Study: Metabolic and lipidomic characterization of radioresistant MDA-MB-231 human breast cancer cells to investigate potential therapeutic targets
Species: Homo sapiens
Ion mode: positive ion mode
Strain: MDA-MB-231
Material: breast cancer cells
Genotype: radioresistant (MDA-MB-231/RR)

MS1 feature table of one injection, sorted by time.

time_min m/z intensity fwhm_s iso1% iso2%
0.37 821.9 1.9e4 10 - -
0.37 744.4 1.7e4 4 - -
0.37 752.2 1.7e4 5 - -
0.37 896.8 1.7e4 9 - -
0.37 759.5 2.9e4 16 - -
0.37 685.1 1.8e4 8 - -
0.37 640.2 1.8e4 2 - -
0.37 766.4 1.7e4 9 - -
0.38 585.2 2.6e4 5 - -
0.38 773.7 1.9e4 2 - -
0.38 815.2 2.9e4 5 - -
0.38 822.8 2.3e4 5 - -
0.38 805.5 2.1e4 3 - -
0.38 613.0 2.1e4 8 - -
0.38 747.0 1.8e4 4 - -
0.38 800.0 3.0e4 3 - -
0.38 719.8 2.2e4 2 - -
0.38 894.7 1.7e4 2 - -
0.38 532.1 3.3e4 4 - -
0.38 762.1 2.9e4 3 68 -
0.38 734.5 2.8e4 11 - -
0.38 796.3 2.3e4 10 - -
0.38 614.9 2.0e4 2 - -
0.38 752.5 2.0e4 8 - -
0.38 986.4 1.9e4 2 - -
0.38 1054.6 1.9e4 8 65 -
0.38 626.0 1.8e4 7 - -
0.38 680.0 1.8e4 6 - -
0.39 816.9 2.9e4 3 - -
0.39 798.4 2.1e4 7 - -
0.39 806.2 2.0e4 3 - -
0.39 986.3 1.9e4 10 - -
0.39 733.9 1.8e4 2 - -
0.39 623.1 1.7e4 5 - -
0.39 508.6 2.3e4 7 - -
0.39 795.7 2.2e4 7 - -
0.39 607.9 2.0e4 5 - -
0.39 531.8 1.8e4 3 - -
0.39 759.9 2.7e4 1 - -
0.39 774.8 2.4e4 9 - -
